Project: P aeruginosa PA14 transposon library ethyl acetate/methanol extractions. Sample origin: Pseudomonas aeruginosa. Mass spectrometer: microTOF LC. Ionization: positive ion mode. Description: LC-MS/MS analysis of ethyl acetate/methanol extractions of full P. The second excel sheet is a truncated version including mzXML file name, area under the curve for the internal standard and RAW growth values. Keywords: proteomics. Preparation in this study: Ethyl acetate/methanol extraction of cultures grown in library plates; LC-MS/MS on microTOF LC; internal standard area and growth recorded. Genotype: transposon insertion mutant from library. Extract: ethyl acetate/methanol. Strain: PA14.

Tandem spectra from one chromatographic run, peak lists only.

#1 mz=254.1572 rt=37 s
#1 195.110/1000
#2 167.116/301
#3 194.124/174
#4 125.070/141
#5 254.157/130
#6 220.107/89
#7 196.114/67
#8 234.951/58
#9 168.127/48
#10 216.934/42
#11 122.095/41
#12 213.121/40
#13 205.076/38
#14 171.071/36
#15 209.129/33
#16 98.062/32
#17 119.050/31
#18 164.115/31
#19 175.113/30
#20 168.000/29
#21 166.128/27
#22 178.128/27
#23 97.074/25
#24 153.068/24
#25 110.073/23
#26 70.075/22
#27 188.011/22
#28 203.935/19
#29 237.147/19

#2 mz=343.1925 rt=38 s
#1 244.127/1000
#2 130.049/324
#3 147.076/223
#4 227.098/223
#5 245.131/151
#6 225.093/115
#7 180.955/113
#8 169.142/107
#9 98.062/99
#10 184.107/99
#11 140.072/96
#12 297.869/96
#13 230.112/93
#14 181.092/91
#15 110.067/85
#16 197.094/85
#17 217.112/80
#18 268.061/74
#19 116.064/69
#20 222.965/66
#21 232.118/66
#22 248.082/66
#23 231.070/63
#24 240.980/63
#25 279.056/63
#26 179.023/60
#27 198.124/60
#28 229.108/60
#29 228.101/55
#30 86.100/52

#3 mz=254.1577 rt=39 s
#1 195.112/1000
#2 167.117/448
#3 194.127/153
#4 125.070/144
#5 196.116/95
#6 154.076/59
#7 98.062/54
#8 168.120/52
#9 234.952/49
#10 237.142/49
#11 166.131/44
#12 120.078/40
#13 124.075/40
#14 153.057/39
#15 198.925/37
#16 70.065/35
#17 165.065/34
#18 102.054/29
#19 197.122/27
#20 212.007/26
#21 136.088/25
#22 199.060/24
#23 212.155/24
#24 238.111/24
#25 99.063/23
#26 177.102/21
#27 97.081/20
#28 164.120/19

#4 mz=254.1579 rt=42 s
#1 195.112/1000
#2 194.130/191
#3 167.118/123
#4 125.065/79
#5 234.951/77
#6 196.111/58
#7 221.114/46
#8 168.113/44
#9 180.913/41
#10 175.999/38
#11 220.101/37
#12 163.007/36
#13 198.933/35
#14 183.175/33
#15 112.082/31
#16 150.098/31
#17 197.121/31
#18 166.130/30
#19 176.110/29
#20 216.944/27
#21 99.063/26
#22 110.074/26
#23 120.081/26
#24 154.067/25
#25 224.138/25
#26 236.956/24
#27 123.047/23
#28 201.920/21
#29 195.207/15

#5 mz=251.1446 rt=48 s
#1 195.110/1000
#2 98.057/245
#3 110.072/211
#4 216.944/211
#5 234.953/192
#6 125.069/170
#7 178.136/152
#8 111.073/121
#9 156.076/121
#10 93.054/118
#11 198.931/115
#12 208.937/115
#13 167.114/102
#14 86.094/99
#15 97.081/99
#16 169.102/96
#17 217.105/96
#18 179.126/93
#19 172.032/84
#20 166.057/81
#21 194.122/81
#22 215.046/77
#23 234.125/74
#24 81.049/68
#25 154.076/65
#26 70.065/62

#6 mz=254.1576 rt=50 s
#1 195.112/1000
#2 167.117/275
#3 125.067/138
#4 70.065/94
#5 196.118/91
#6 153.067/72
#7 98.063/71
#8 194.128/65
#9 122.095/62
#10 254.159/59
#11 126.073/47
#12 198.938/40
#13 234.949/37
#14 101.983/36
#15 197.122/35
#16 152.112/34
#17 84.083/31
#18 208.927/25
#19 237.128/24
#20 209.139/23
#21 155.082/22
#22 154.083/21
#23 110.074/20
#24 114.055/18

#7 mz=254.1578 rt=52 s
#1 195.110/1000
#2 167.119/201
#3 196.117/114
#4 98.058/104
#5 125.068/93
#6 234.950/46
#7 99.063/42
#8 154.073/40
#9 70.065/28
#10 168.114/28
#11 165.064/22
#12 219.034/22
#13 122.948/21
#14 212.136/20
#15 230.133/20
#16 108.050/18
#17 122.102/18
#18 177.101/16
#19 110.074/16
#20 100.074/15
#21 126.078/15
#22 138.958/15
#23 112.082/14
#24 166.130/14
#25 194.121/14
#26 238.140/13
#27 155.074/13
#28 220.120/12
#29 194.979/12

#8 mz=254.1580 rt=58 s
#1 195.112/1000
#2 167.118/371
#3 196.114/245
#4 125.071/208
#5 234.954/136
#6 254.162/91
#7 98.062/90
#8 194.135/74
#9 237.129/42
#10 216.936/39
#11 99.063/28
#12 122.991/28
#13 198.931/28
#14 122.099/25
#15 240.033/25
#16 212.137/24
#17 70.069/24
#18 94.035/23
#19 168.121/22
#20 178.109/22
#21 219.139/21
#22 83.047/20
#23 154.071/20
#24 193.098/17
#25 241.121/17
#26 139.132/17
#27 220.121/17
#28 84.043/15
#29 121.961/15
#30 153.065/15

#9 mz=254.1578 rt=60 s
#1 195.113/1000
#2 234.950/304
#3 125.070/216
#4 98.057/211
#5 167.120/211
#6 194.129/153
#7 254.161/126
#8 196.118/93
#9 155.082/83
#10 70.067/78
#11 193.098/74
#12 197.136/68
#13 123.062/58
#14 180.923/54
#15 166.139/49
#16 168.113/49
#17 198.871/44
#18 122.102/42
#19 165.106/42
#20 150.036/41
#21 124.111/40
#22 213.076/40
#23 207.025/38
#24 112.090/37
#25 235.957/37
#26 82.068/35
#27 84.049/35
#28 140.957/35
#29 198.930/31
#30 167.828/30

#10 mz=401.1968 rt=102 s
#1 302.132/1000
#2 205.082/146
#3 155.083/138
#4 70.068/106
#5 195.069/91
#6 212.044/77
#7 284.125/73
#8 72.078/71
#9 169.131/71
#10 303.139/71
#11 330.907/69
#12 357.173/65
#13 199.114/63
#14 158.057/61
#15 130.052/59
#16 174.095/59
#17 190.072/57
#18 301.162/55
#19 187.069/53
#20 171.130/49
#21 385.142/47
#22 182.107/45
#23 235.052/45

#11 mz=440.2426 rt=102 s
#1 244.129/1000
#2 147.074/237
#3 169.132/106
#4 230.111/90
#5 208.946/73
#6 70.065/71
#7 245.129/67
#8 227.096/62
#9 185.160/59
#10 319.846/55
#11 170.139/54
#12 228.102/54
#13 311.084/54
#14 263.108/52
#15 203.105/48
#16 130.050/47
#17 139.071/47
#18 284.924/47
#19 328.118/47
#20 204.100/45
#21 207.126/45
#22 210.099/45
#23 211.126/45
#24 148.075/43
#25 318.139/43
#26 215.138/42
#27 329.170/40
#28 183.141/35
#29 270.102/35

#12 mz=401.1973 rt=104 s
#1 302.134/1000
#2 155.082/301
#3 205.081/237
#4 284.128/139
#5 127.091/98
#6 169.132/98
#7 303.148/57
#8 159.094/55
#9 131.847/48
#10 167.077/48
#11 149.054/47
#12 70.065/46
#13 240.072/46
#14 286.109/46
#15 72.080/43
#16 126.049/42
#17 234.037/42
#18 242.042/42
#19 170.140/40
#20 254.159/40
#21 199.042/39
#22 219.116/39
#23 239.066/39
#24 244.129/39
#25 256.129/39
#26 71.071/35
#27 314.127/35
#28 98.057/34
#29 128.075/33
#30 296.114/33
#31 213.048/31
#32 132.088/30
#33 156.092/30
#34 170.040/29
#35 173.097/29
#36 347.055/29

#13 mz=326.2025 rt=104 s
#1 213.123/1000
#2 70.066/190
#3 86.094/130
#4 116.072/81
#5 133.064/77
#6 69.071/74
#7 192.930/70
#8 202.066/63
#9 263.098/63
#10 255.034/60
#11 239.086/58
#12 284.096/58
#13 146.034/56
#14 172.040/49
#15 178.130/46
#16 318.094/46
#17 214.124/44

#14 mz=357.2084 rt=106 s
#1 244.130/1000
#2 147.076/395
#3 130.049/112
#4 227.097/100
#5 247.135/91
#6 70.065/76
#7 245.120/73
#8 188.073/49
#9 181.076/45
#10 345.914/44
#11 211.145/37
#12 268.125/37
#13 313.178/37
#14 184.030/36
#15 312.085/36
#16 115.092/34
#17 182.090/34
#18 197.080/34
#19 85.045/33
#20 129.101/33
#21 148.082/33
#22 230.936/33
#23 340.189/32
#24 86.067/31
#25 168.116/29
#26 184.151/29
#27 185.168/29
#28 225.017/28
#29 183.131/27
#30 196.085/27
#31 198.136/27
#32 84.049/26
#33 101.071/26
#34 185.095/26
#35 301.075/26
#36 321.181/26

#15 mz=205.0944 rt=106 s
#1 146.060/1000
#2 143.073/507
#3 144.080/490
#4 118.064/455
#5 170.055/381
#6 159.090/319
#7 117.064/226
#8 130.061/220
#9 132.080/182
#10 147.062/150
#11 171.063/116
#12 142.065/110
#13 115.058/97
#14 91.058/95
#15 188.072/85
#16 178.027/82
#17 121.075/76
#18 103.054/70
#19 133.079/66
#20 181.025/66
#21 155.058/61
#22 119.068/57
#23 160.074/55
#24 92.061/53
#25 145.089/53
#26 177.025/49
#27 116.058/44

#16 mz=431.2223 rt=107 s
#1 217.118/1000
#2 188.070/646
#3 332.142/256
#4 187.143/254
#5 218.122/230
#6 146.060/184
#7 157.096/184
#8 86.094/172
#9 70.066/144
#10 205.094/102
#11 142.121/100
#12 206.145/100
#13 189.090/84
#14 199.104/84
#15 171.113/82
#16 201.113/82
#17 148.051/78
#18 170.059/76
#19 286.690/76
#20 318.179/76
#21 147.068/74
#22 236.095/74
#23 333.125/74
#24 262.116/72
#25 235.084/70
#26 244.124/70
#27 300.117/70
#28 185.094/68
#29 330.102/68
#30 151.091/66
#31 256.134/66
#32 263.056/66
#33 210.016/62
#34 317.116/62
#35 132.080/60
#36 159.092/58

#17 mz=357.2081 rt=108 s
#1 244.127/1000
#2 147.076/646
#3 245.131/259
#4 130.049/206
#5 227.102/154
#6 70.066/119
#7 148.076/94
#8 183.148/76
#9 246.132/63
#10 86.099/49
#11 185.156/45
#12 241.120/42
#13 129.099/41
#14 213.155/39
#15 189.079/34
#16 211.131/34
#17 198.116/31
#18 205.085/31
#19 258.155/30
#20 160.874/29
#21 229.092/29
#22 126.056/28
#23 98.059/27
#24 111.066/26
#25 170.060/26
#26 235.110/25
#27 115.089/25
#28 224.027/25
#29 134.073/24
#30 193.142/24
#31 84.047/23
#32 132.080/23
#33 136.058/23
#34 180.117/23
#35 184.155/23
#36 188.064/23

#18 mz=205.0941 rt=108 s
#1 146.059/1000
#2 118.065/593
#3 142.063/418
#4 144.078/404
#5 143.072/321
#6 117.058/298
#7 159.092/249
#8 130.065/159
#9 170.059/151
#10 188.070/140
#11 115.055/125
#12 132.079/93
#13 147.065/90
#14 91.053/81
#15 128.058/75
#16 116.059/73
#17 119.066/59
#18 133.077/48
#19 203.099/45
#20 145.050/42
#21 134.058/40
#22 161.076/38
#23 109.066/34
#24 141.055/34
#25 171.059/33
#26 110.067/31
#27 127.089/30
#28 131.086/30
#29 143.877/30
#30 148.059/30
#31 160.091/28
#32 133.012/26
#33 134.997/25
#34 140.050/22
#35 149.050/19
#36 132.011/15

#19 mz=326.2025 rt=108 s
#1 213.122/1000
#2 116.069/148
#3 214.126/110
#4 87.102/83
#5 70.067/74
#6 98.061/65
#7 183.147/63
#8 156.075/56
#9 86.092/46
#10 253.113/46
#11 217.114/45
#12 145.126/43
#13 172.037/40
#14 219.053/40
#15 125.070/38
#16 109.073/37
#17 110.020/37
#18 167.077/37
#19 209.997/37
#20 223.157/37
#21 239.105/37
#22 117.069/33
#23 190.032/33
#24 77.037/32
#25 255.043/32
#26 170.064/31
#27 121.982/29
#28 157.072/26
#29 218.251/26
#30 211.141/25
#31 239.973/25
#32 262.167/25
#33 110.074/24
#34 210.071/24
#35 212.109/23
#36 246.134/23

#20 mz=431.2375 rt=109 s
#1 217.117/1000
#2 188.070/664
#3 332.141/149
#4 146.061/127
#5 318.171/107
#6 185.091/99
#7 205.095/95
#8 244.133/91
#9 86.101/85
#10 227.105/75
#11 159.088/74
#12 132.073/69
#13 148.067/69
#14 142.123/65
#15 187.143/58
#16 231.095/53
#17 177.118/50
#18 160.099/48
#19 218.115/48
#20 125.106/43
#21 200.158/43
#22 127.089/42
#23 167.077/41
#24 363.111/41
#25 235.093/40
#26 344.186/40
#27 333.150/39
#28 145.096/37
#29 190.045/37
#30 130.045/36
#31 153.064/36
#32 157.105/36
#33 197.126/36
#34 70.068/35
#35 93.042/35
#36 138.088/35

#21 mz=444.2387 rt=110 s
#1 230.114/1000
#2 215.139/887
#3 184.108/388
#4 140.071/361
#5 212.105/239
#6 244.134/218
#7 213.088/211
#8 231.118/148
#9 232.120/119
#10 314.130/109
#11 181.092/106
#12 185.095/102
#13 185.161/96
#14 188.071/93
#15 86.097/92
#16 202.123/92
#17 159.093/88
#18 147.080/86
#19 146.057/78
#20 409.225/78
#21 157.097/76
#22 173.130/73
#23 186.169/70
#24 316.184/68
#25 189.079/63
#26 216.134/55
#27 269.045/55
#28 205.022/53
#29 167.083/52
#30 203.109/52
#31 338.171/52
#32 74.063/50
#33 169.127/50
#34 195.105/50
#35 225.089/49
#36 112.079/47

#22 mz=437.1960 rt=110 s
#1 203.101/1000
#2 136.077/418
#3 207.109/226
#4 137.079/164
#5 188.070/150
#6 204.107/111
#7 130.045/75
#8 148.059/71
#9 183.142/69
#10 171.072/68
#11 190.072/68
#12 373.129/66
#13 230.127/64
#14 265.087/60
#15 292.105/60
#16 170.056/58
#17 300.164/58
#18 328.165/58
#19 173.070/57
#20 366.115/57
#21 416.153/57
#22 86.094/55
#23 245.136/55
#24 308.161/55
#25 312.131/55
#26 156.076/53
#27 197.086/53
#28 279.101/53
#29 418.197/53
#30 166.008/49
#31 224.082/49
#32 410.077/49
#33 189.071/46
#34 206.100/46
#35 211.145/46
#36 244.124/46

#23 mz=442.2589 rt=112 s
#1 230.114/1000
#2 213.089/155
#3 185.163/113
#4 244.129/110
#5 231.120/107
#6 86.096/70
#7 188.067/63
#8 232.117/51
#9 133.059/44
#10 70.067/37
#11 214.091/35
#12 200.135/32
#13 229.147/27
#14 147.074/26
#15 173.132/25
#16 226.118/24
#17 212.105/23
#18 245.126/22
#19 134.059/21
#20 186.169/18
#21 355.705/17
#22 303.098/15
#23 169.131/14
#24 152.079/13
#25 168.059/13
#26 217.117/13
#27 227.103/13
#28 293.073/13
#29 357.200/13
#30 155.114/13
#31 247.016/13
#32 337.152/13
#33 440.129/13
#34 72.085/13
#35 140.073/13
#36 202.120/13

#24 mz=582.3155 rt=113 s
#1 129.102/1000
#2 215.141/915
#3 240.133/339
#4 343.236/192
#5 351.163/185
#6 130.103/156
#7 368.199/154
#8 465.247/139
#9 564.323/114
#10 216.136/94
#11 241.145/89
#12 307.207/70
#13 350.175/69
#14 226.148/68
#15 257.167/65
#16 428.123/65
#17 169.131/63
#18 139.087/60
#19 369.208/59
#20 325.217/58
#21 208.149/56
#22 70.065/50
#23 179.058/50
#24 217.092/50
#25 244.159/49
#26 466.262/49
#27 367.166/48
#28 212.100/46
#29 225.114/46
#30 333.179/46
#31 348.188/46
#32 83.058/45
#33 205.095/44
#34 420.220/44
#35 436.232/44
#36 480.266/44

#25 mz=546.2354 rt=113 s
#1 332.151/1000
#2 215.141/592
#3 235.090/564
#4 185.091/439
#5 230.112/349
#6 187.104/283
#7 181.096/252
#8 142.087/237
#9 216.135/215
#10 231.121/196
#11 331.159/171
#12 227.078/140
#13 343.124/128
#14 238.052/125
#15 173.087/122
#16 333.151/115
#17 336.134/115
#18 186.099/112
#19 266.140/112
#20 101.065/109
#21 229.115/106
#22 139.094/103
#23 169.094/103
#24 327.207/103
#25 357.210/103
#26 213.081/100
#27 303.154/100
#28 119.085/97
#29 188.109/97
#30 373.190/97
#31 157.089/93
#32 190.960/93
#33 294.143/93
#34 195.077/90
#35 209.122/90
#36 217.095/90

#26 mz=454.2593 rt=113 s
#1 215.137/1000
#2 180.076/746
#3 240.137/246
#4 129.103/214
#5 261.117/140
#6 237.846/135
#7 307.687/114
#8 227.097/111
#9 254.157/108
#10 203.091/106
#11 289.049/106
#12 142.102/101
#13 187.061/90
#14 244.121/90
#15 278.059/90
#16 299.039/87
#17 451.230/87
#18 213.132/85
#19 102.054/82
#20 272.212/82
#21 332.173/82
#22 341.190/82
#23 224.111/79
#24 297.124/79
#25 307.184/79
#26 443.760/79
#27 215.062/77
#28 300.142/77
#29 306.146/77
#30 320.155/77
#31 359.152/77
#32 398.148/77
#33 134.066/74
#34 226.100/74
#35 294.067/74
#36 356.198/74

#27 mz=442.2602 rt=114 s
#1 230.113/1000
#2 213.090/181
#3 86.096/113
#4 244.130/110
#5 185.163/91
#6 231.116/87
#7 70.066/69
#8 173.128/39
#9 133.060/36
#10 147.075/32
#11 116.071/26
#12 130.052/22
#13 214.091/21
#14 212.103/21
#15 227.101/18
#16 169.129/14
#17 245.128/13
#18 184.108/12
#19 329.186/11
#20 87.055/11
#21 186.089/11

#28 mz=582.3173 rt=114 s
#1 215.139/1000
#2 129.101/814
#3 582.323/499
#4 240.127/208
#5 216.138/179
#6 343.233/150
#7 351.162/128
#8 368.194/127
#9 465.243/112
#10 84.082/108
#11 70.062/105
#12 333.163/101
#13 167.085/100
#14 130.101/83
#15 466.240/79
#16 208.141/73
#17 110.912/54
#18 564.268/54
#19 147.103/51
#20 216.757/50
#21 239.140/50
#22 350.178/49
#23 218.921/46
#24 222.139/46
#25 483.264/46
#26 187.925/44
#27 294.132/44
#28 422.063/44
#29 450.850/44
#30 447.237/42
#31 227.165/41
#32 352.169/41
#33 131.111/40
#34 153.128/38
#35 225.119/38
#36 244.133/38

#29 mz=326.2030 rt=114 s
#1 213.123/1000
#2 70.065/129
#3 116.071/124
#4 86.094/117
#5 120.082/63
#6 71.071/51
#7 169.143/50
#8 214.130/44
#9 320.074/41
#10 277.155/39
#11 234.124/37
#12 140.095/36
#13 98.057/34
#14 119.029/34
#15 146.027/34
#16 172.037/34
#17 230.162/34
#18 154.091/33
#19 156.076/32
#20 199.015/32
#21 211.146/30
#22 244.158/30
#23 257.074/30
#24 233.102/29
#25 184.151/26
#26 190.036/26
#27 221.096/26
#28 229.167/26
#29 245.086/26
#30 307.173/26
#31 112.083/25
#32 167.118/25
#33 195.024/25
#34 217.123/25
#35 323.149/25
#36 130.045/24

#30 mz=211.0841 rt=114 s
#1 211.087/1000
#2 168.068/879
#3 183.092/534
#4 196.066/427
#5 169.073/128
#6 197.064/89
#7 182.084/49
#8 184.089/39
#9 181.078/21
#10 154.065/21
#11 192.072/17
#12 167.061/15
#13 141.057/14
#14 193.075/14
#15 110.067/13
#16 118.051/13
#17 104.959/12
#18 146.088/12
#19 194.076/12
#20 129.073/11
#21 185.990/11
#22 143.084/11
#23 121.076/10
#24 144.031/10
#25 84.963/9
#26 198.059/9
